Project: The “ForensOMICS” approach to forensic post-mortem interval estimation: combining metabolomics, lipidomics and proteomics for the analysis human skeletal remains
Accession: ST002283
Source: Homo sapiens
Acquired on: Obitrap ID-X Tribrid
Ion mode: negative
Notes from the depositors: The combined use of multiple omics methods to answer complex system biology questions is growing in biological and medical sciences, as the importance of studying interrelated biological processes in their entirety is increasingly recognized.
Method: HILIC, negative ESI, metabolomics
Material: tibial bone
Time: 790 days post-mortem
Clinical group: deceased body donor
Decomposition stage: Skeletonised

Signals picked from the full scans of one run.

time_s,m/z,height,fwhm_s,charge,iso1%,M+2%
346,666.438,6.8e4,5,1,56,-
346,714.841,2.5e4,51,-,-,-
346,544.430,3.5e4,5,1,42,-
347,590.549,3.1e4,8,1,51,-
347,792.796,3.0e4,18,-,-,-
348,656.823,4.5e4,20,-,-,-
348,444.889,2.9e4,40,-,-,-
349,624.866,3.4e4,47,-,-,-
349,467.303,2.9e4,20,-,-,-
350,765.574,3.3e4,8,-,-,-
350,456.250,2.9e4,65,-,-,-
351,608.319,2.8e4,13,-,-,-
352,835.531,3.7e4,6,1,47,-
353,575.469,2.6e4,6,-,-,-
353,869.521,4.2e4,6,1,64,-
353,759.574,2.7e4,4,-,-,-
354,801.534,1.1e5,6,1,44,-
354,757.417,1.0e5,6,1,58,-
354,660.431,1.0e5,5,1,43,-
354,633.411,7.3e4,5,1,29,28
354,436.875,5.0e4,58,-,-,-
354,711.427,3.7e4,5,-,-,-
354,937.508,2.9e4,8,-,-,-
354,558.450,2.8e4,6,-,-,-
354,655.361,2.8e4,8,-,-,-
355,823.531,7.1e4,8,1,49,-
355,658.288,2.7e4,55,-,-,-
355,551.466,2.6e4,5,-,-,-
355,558.393,2.4e4,4,-,-,-
356,650.805,2.4e4,18,-,-,-
356,761.536,3.7e4,8,-,-,-
357,671.463,6.4e4,14,-,-,-
358,517.298,7.6e4,30,-,-,-
358,764.575,4.5e4,15,-,-,-
358,758.539,3.0e4,5,-,-,-
358,845.414,3.0e4,18,1,62,-
358,762.539,2.4e4,8,-,-,-
358,577.481,1.0e5,5,1,34,-
358,672.467,3.3e4,13,-,-,-
358,1011.197,3.2e4,12,-,-,-
358,1013.195,2.8e4,9,1,58,-
361,611.465,6.9e4,7,-,-,-
361,612.469,4.5e4,5,-,-,-
361,698.482,3.7e4,12,-,-,-
361,1012.197,3.2e4,12,-,-,-
363,782.539,4.3e4,7,1,69,-
363,615.518,2.7e4,6,-,-,-
363,657.471,2.5e4,6,-,-,-
363,697.479,7.5e4,12,-,-,-
364,831.546,8.9e4,6,1,46,-
364,605.334,6.8e4,36,-,-,-
364,759.564,3.4e4,6,-,-,-
365,615.493,1.0e5,7,1,41,-
365,899.532,4.4e4,5,-,-,-
365,692.853,2.6e4,9,-,-,-
365,518.300,2.5e4,6,-,-,-
365,1068.664,7.9e4,6,1,60,26
365,712.480,7.1e4,6,1,50,14
365,586.482,3.3e4,6,-,-,-
365,533.455,3.1e4,6,1,47,-
366,588.474,1.2e5,8,1,44,34
366,614.497,2.9e4,5,3,60,-
366,760.512,2.6e4,6,-,-,-
366,666.490,2.5e4,4,-,-,-
366,1136.652,2.3e4,3,-,-,-
368,922.606,6.6e4,5,1,55,-
368,1019.217,1.3e5,5,1,97,77
368,612.497,4.4e4,5,-,-,-
368,987.149,3.0e4,5,1,91,-
369,990.241,5.6e4,6,1,83,93
369,634.466,3.1e4,7,1,38,-
369,387.095,2.4e4,5,-,-,-
370,640.837,3.6e4,32,-,-,-
370,442.892,6.8e4,105,-,-,-
371,395.906,2.3e4,16,-,-,-
371,613.478,3.0e4,7,-,-,-
371,586.458,2.4e4,9,-,-,-
372,1055.241,3.7e4,6,1,103,-
372,596.487,3.3e4,5,-,-,-
372,712.835,3.1e4,32,-,-,-
372,710.465,2.8e4,3,-,-,-
372,1092.218,2.4e4,5,-,-,-
373,540.461,9.7e4,5,1,49,-
373,575.429,5.9e4,7,1,50,-
373,557.451,5.1e4,5,1,51,-
373,530.432,5.1e4,5,1,53,47
373,1093.216,2.9e4,7,1,70,-
373,557.419,2.5e4,14,-,-,-
374,654.438,4.1e4,5,-,-,-
374,510.879,6.7e4,109,-,-,-
375,708.825,2.5e4,32,-,-,-
375,572.850,4.5e4,59,-,-,-
375,709.361,3.7e4,12,-,-,-
375,747.428,3.6e4,12,-,-,-
376,772.374,9.4e4,13,-,-,-
376,730.327,6.9e4,12,1,57,29
376,844.412,4.9e4,12,-,-,-
376,560.442,3.7e4,7,1,44,50
376,514.409,2.6e4,7,-,-,-
376,632.451,2.6e4,5,-,-,-
376,570.471,7.5e4,5,1,31,-
376,559.471,3.4e4,9,1,49,-
376,446.261,3.3e4,12,-,-,-
377,706.500,3.6e4,7,1,44,-
377,607.325,3.2e4,6,-,-,-
378,696.567,1.2e5,9,1,51,39
378,723.587,8.7e4,7,1,43,-
378,576.861,5.0e4,66,-,-,-
378,789.545,4.0e4,7,-,-,-
378,1189.800,2.9e4,8,1,66,-
378,820.573,5.8e4,6,1,54,-
378,726.547,2.6e4,6,-,-,-
379,650.865,7.8e4,64,-,-,-
379,508.874,5.5e4,33,-,-,-
379,820.516,3.2e4,9,1,61,-
379,1179.771,3.1e4,6,-,-,-
379,908.529,2.7e4,7,-,-,-
379,658.288,2.6e4,9,-,-,-
379,840.542,1.2e5,6,1,45,18
380,718.853,4.2e4,64,-,-,-
380,886.460,2.4e4,16,-,-,-
380,488.892,3.2e4,111,-,-,-
380,685.340,2.4e4,14,-,-,-
381,374.905,6.5e4,93,-,-,-
381,644.848,5.1e4,56,-,-,-
381,504.863,4.9e4,42,-,-,-
381,368.888,4.1e4,20,-,-,-
381,751.407,2.6e4,14,-,-,-
381,827.447,2.6e4,4,-,-,-
381,582.878,1.3e5,77,-,-,-
381,459.346,5.9e4,6,1,42,-
381,1101.247,5.7e4,7,-,-,-
381,755.351,3.2e4,14,-,-,-
382,773.375,7.4e4,12,1,46,-
382,1102.247,6.8e4,5,1,73,59
382,896.583,4.9e4,5,1,36,58
382,1177.244,4.4e4,7,1,107,-
382,607.455,4.2e4,7,1,35,-
382,1042.586,4.0e4,5,1,61,-
382,797.397,2.8e4,12,-,-,-
382,748.429,2.6e4,3,-,-,-
382,920.596,2.5e4,13,-,-,-
382,489.342,2.4e4,21,-,-,-
383,974.599,1.2e5,5,1,57,17
383,596.487,1.2e5,5,1,35,-
383,586.458,6.3e4,4,1,47,41
383,566.476,4.8e4,7,-,-,-
383,1171.740,3.2e4,4,-,-,-
383,1137.761,2.5e4,3,-,-,-
383,860.606,2.4e4,4,-,-,-
383,613.477,3.5e4,4,1,40,-
383,762.455,2.4e4,34,-,-,-
384,421.278,3.4e4,57,-,-,-
384,1179.243,3.3e4,6,1,76,-
385,837.546,3.7e4,9,-,-,-
385,1088.502,4.5e4,8,-,-,-
385,1077.469,3.8e4,9,-,-,-
385,1082.484,3.6e4,8,-,-,-
385,1010.485,2.6e4,9,-,-,-
385,698.411,2.4e4,11,-,-,-
386,421.297,8.7e4,9,1,28,-
386,765.572,6.7e4,9,1,65,-
386,889.493,5.9e4,8,1,70,-
386,689.391,5.6e4,15,-,-,-
386,535.383,4.9e4,16,-,-,-
386,774.485,4.0e4,16,1,39,-
386,537.378,3.7e4,10,-,-,-
386,494.150,3.5e4,13,-,-,-
386,704.580,3.1e4,6,-,-,-
386,661.399,3.0e4,16,-,-,-
386,601.376,2.8e4,19,-,-,-
386,354.029,2.6e4,11,-,-,-
386,1161.441,2.4e4,8,-,-,-
386,1003.466,2.4e4,7,-,-,-
386,1149.468,6.1e4,7,1,59,-
386,488.321,4.6e4,31,-,-,-
386,1079.836,4.6e4,5,1,53,-
386,583.213,3.9e4,9,-,-,-
386,452.311,3.8e4,23,-,-,-
386,685.421,3.7e4,7,-,-,-
386,404.289,3.4e4,10,-,-,-
386,838.551,3.1e4,6,-,-,-
386,417.285,2.8e4,20,-,-,-
386,655.361,2.6e4,11,-,-,-
387,873.508,1.1e5,8,1,71,43
387,1087.498,8.4e4,8,-,-,-
387,867.515,7.7e4,8,1,63,-
387,832.538,7.0e4,6,1,35,-
387,439.352,4.8e4,11,1,28,-
387,957.478,4.4e4,6,1,59,-
387,968.511,3.6e4,8,1,58,-
387,1093.456,3.2e4,8,1,59,-
387,536.386,2.8e4,14,-,-,-
387,733.438,2.6e4,21,-,-,-
387,929.528,2.5e4,6,1,88,-
387,615.409,2.4e4,6,-,-,-
387,1013.493,1.2e5,8,1,51,16
387,764.552,1.1e5,5,-,-,-
387,606.472,1.0e5,9,1,33,-
387,1081.481,7.4e4,8,-,-,-
387,941.495,7.3e4,8,1,44,47
387,511.174,6.6e4,13,1,37,-
387,1009.482,5.6e4,8,-,-,-
387,900.524,4.7e4,8,-,-,-
387,861.541,4.4e4,6,1,76,-
387,1025.467,3.6e4,8,1,53,-
387,831.524,3.3e4,6,-,-,-
387,370.158,3.1e4,12,-,-,-
387,747.322,2.9e4,4,3,149,-
387,422.111,2.8e4,11,-,-,-
387,1011.482,2.5e4,8,-,-,-
387,565.445,2.4e4,9,-,-,-
388,753.371,5.7e4,5,-,-,-
388,597.435,4.7e4,8,1,46,-
388,1155.485,4.5e4,8,1,58,-
388,589.444,2.6e4,6,-,-,-
388,821.506,2.5e4,8,-,-,-
389,935.475,2.8e4,5,-,-,-
390,377.299,3.1e4,81,-,-,-
390,664.477,4.3e4,5,-,-,-
390,639.445,3.7e4,6,-,-,-
390,1195.792,2.9e4,5,-,-,-
390,690.390,2.5e4,20,-,-,-
391,634.344,2.5e4,20,-,-,-
391,616.513,2.4e4,9,-,-,-
392,760.555,7.4e4,6,1,47,-
392,727.498,3.7e4,7,1,37,-
392,849.546,3.6e4,6,1,58,-
393,553.329,2.6e4,5,-,-,-
394,909.552,3.4e4,6,1,51,-
396,737.427,1.1e5,6,1,50,-
396,841.565,7.8e4,8,1,53,-
396,585.486,5.1e4,6,1,33,-
396,724.607,2.9e4,6,-,-,-
396,743.526,2.8e4,6,1,59,-
397,613.421,8.3e4,5,1,49,29
397,640.440,7.9e4,6,1,55,-
397,625.150,2.7e4,8,-,-,-
397,691.437,3.3e4,4,-,-,-
400,775.949,8.5e4,7,2,83,-
401,625.465,5.2e4,6,1,43,-
402,611.502,4.7e4,6,1,38,-
402,688.489,4.2e4,6,1,58,-
402,526.866,3.9e4,18,-,-,-
402,469.911,3.0e4,19,-,-,-
402,809.941,2.7e4,6,2,92,-
402,696.567,2.7e4,7,-,-,-
402,593.440,9.8e4,8,-,-,-
402,762.941,7.6e4,6,2,69,-
402,559.434,2.6e4,5,-,-,-
403,367.356,2.9e4,7,-,-,-
403,714.840,2.8e4,15,-,-,-
403,697.571,2.4e4,21,-,-,-
403,908.628,4.7e4,6,1,55,-
403,662.840,2.8e4,14,-,-,-
404,679.560,7.4e4,6,1,56,-
404,598.503,7.3e4,4,-,-,-
404,512.876,2.7e4,14,-,-,-
404,531.881,2.6e4,15,-,-,-
405,725.602,8.0e4,7,1,46,-
405,452.860,4.7e4,22,-,-,-
405,1053.927,4.1e4,4,1,78,66
406,666.459,5.8e4,6,-,-,-
406,588.397,5.4e4,6,1,34,101
406,567.454,5.2e4,5,-,-,-
406,508.471,4.8e4,4,-,-,-
406,724.809,3.3e4,14,-,-,-
406,776.599,2.8e4,5,-,-,-
406,599.506,2.7e4,5,-,-,-
406,516.836,2.7e4,6,-,-,-
407,828.573,5.5e4,6,1,58,-
407,822.589,4.6e4,6,1,41,-
407,762.582,4.5e4,6,-,-,-
407,730.491,2.5e4,5,1,63,-
407,620.454,3.2e4,5,1,49,-
407,401.923,2.7e4,17,-,-,-
407,685.340,2.4e4,16,-,-,-
407,1088.214,2.4e4,9,-,-,-
408,633.504,4.0e4,5,1,37,-
408,606.484,1.0e5,5,1,41,37
408,761.579,9.7e4,6,-,-,-
408,584.487,5.0e4,5,-,-,-
408,947.523,3.6e4,6,-,-,-
408,919.597,3.0e4,20,-,-,-
408,570.507,2.6e4,2,-,-,-
408,741.467,2.4e4,7,-,-,-
409,734.532,7.3e4,6,1,59,42
409,812.548,5.4e4,6,1,74,-
409,1086.216,5.0e4,5,1,73,-
409,879.538,3.3e4,7,1,88,-
409,722.406,3.1e4,27,-,-,-
409,689.552,2.8e4,7,-,-,-
409,955.815,2.5e4,4,-,-,-
409,885.552,1.2e5,6,1,53,16
409,577.444,4.4e4,6,-,-,-
409,720.519,4.2e4,6,-,-,-
409,1021.527,2.7e4,6,1,73,-
409,684.501,2.7e4,5,-,-,-
410,766.544,6.6e4,6,1,41,-
410,953.539,5.8e4,6,1,52,-
410,739.548,5.3e4,5,1,23,-
410,1085.215,4.5e4,6,-,-,-
410,875.522,2.8e4,4,-,-,-
410,807.537,2.4e4,6,-,-,-
411,671.446,6.9e4,6,1,44,-
411,603.458,6.1e4,7,1,44,-
411,981.830,5.5e4,7,1,98,-
411,665.428,3.6e4,6,-,-,-
411,834.607,3.1e4,7,-,-,-
411,875.408,3.4e4,4,-,-,-
412,1105.958,4.0e4,4,1,86,-
412,608.319,2.8e4,6,-,-,-
412,619.503,1.3e5,5,1,44,-
412,867.744,8.2e4,7,1,62,-
412,616.411,6.5e4,6,1,36,-
412,692.475,5.8e4,5,1,36,-
412,727.387,4.6e4,18,-,-,-
412,534.487,4.4e4,5,-,-,-
412,614.413,4.4e4,5,1,43,-
412,755.351,4.3e4,11,-,-,-
412,593.469,4.3e4,5,-,-,-
412,646.470,4.1e4,4,-,-,-
412,939.783,3.9e4,6,-,-,-
412,801.403,3.9e4,7,1,38,-
412,1070.966,3.7e4,4,1,82,-
412,624.518,3.6e4,3,1,36,-
412,789.472,3.0e4,9,-,-,-
412,983.835,2.6e4,6,-,-,-
413,684.338,5.0e4,9,-,-,-
414,714.505,3.3e4,6,-,-,-
414,877.550,3.1e4,20,1,79,-
414,440.284,2.5e4,23,-,-,-
414,798.424,4.1e4,6,1,66,-
414,767.482,3.1e4,14,-,-,-
414,886.460,2.8e4,28,-,-,-
414,634.821,2.6e4,4,-,-,-
415,563.429,1.1e5,5,1,42,-
415,753.421,5.8e4,5,1,60,-
415,629.416,5.6e4,6,1,38,29
415,706.596,3.2e4,11,-,-,-
415,707.433,3.0e4,6,-,-,-
415,1064.260,5.6e4,5,-,-,-
415,656.436,4.2e4,5,-,-,-
415,1145.223,3.3e4,6,-,-,-
415,696.567,2.5e4,10,-,-,-
416,798.570,2.4e4,5,-,-,-
417,1065.260,5.3e4,5,1,90,59
417,387.095,4.5e4,6,1,30,-
417,1069.270,2.4e4,10,-,-,-
418,1130.260,4.6e4,6,1,81,69
418,1167.235,3.4e4,4,1,107,-
418,762.454,2.5e4,31,-,-,-
418,1166.237,2.4e4,5,-,-,-
418,829.566,1.2e5,5,1,58,23
418,608.443,8.2e4,5,1,51,47
418,897.552,5.7e4,5,1,59,-
418,1129.260,4.0e4,5,-,-,-
418,965.540,3.1e4,6,1,59,-
418,519.405,2.4e4,5,-,-,-
419,635.461,6.1e4,5,1,61,-
419,651.554,3.0e4,6,1,59,-
419,686.459,2.7e4,3,-,-,-
419,544.448,2.4e4,5,-,-,-
420,840.470,2.4e4,11,-,-,-
420,797.397,3.7e4,9,-,-,-
420,765.450,2.6e4,10,-,-,-
421,697.461,6.6e4,6,-,-,-
421,893.759,5.3e4,12,1,70,30
421,845.414,4.3e4,9,1,45,-
421,691.444,3.7e4,5,-,-,-
421,759.431,2.9e4,10,-,-,-
421,919.597,2.5e4,8,-,-,-
421,965.798,2.6e4,5,-,-,-
421,763.456,2.5e4,7,-,-,-
421,919.550,2.4e4,5,-,-,-
422,629.473,7.5e4,6,1,55,-
422,702.505,3.8e4,6,1,51,-
422,510.348,3.0e4,15,-,-,-
422,860.622,2.4e4,6,1,58,-
422,439.281,8.0e4,36,-,-,-
422,698.464,2.9e4,6,-,-,-
422,775.594,2.7e4,10,-,-,-
423,774.375,3.5e4,6,-,-,-
423,709.361,3.4e4,27,-,-,-
424,720.485,2.9e4,9,1,62,-
424,452.311,3.9e4,17,-,-,-
424,635.501,2.8e4,6,-,-,-
425,772.374,1.1e5,9,1,61,-
425,1175.265,5.3e4,6,-,-,-
425,610.502,1.2e5,6,1,59,-
425,1176.265,6.6e4,5,1,97,85
425,697.407,5.4e4,4,-,-,-
425,683.311,4.4e4,9,-,-,-
425,731.329,3.6e4,10,-,-,-
425,1008.848,3.5e4,10,-,-,-
425,369.084,3.3e4,23,-,-,-
425,670.470,3.2e4,4,-,-,-
425,489.342,2.4e4,24,-,-,-
426,648.368,1.2e5,86,-,-,-
426,675.387,7.9e4,22,-,-,-
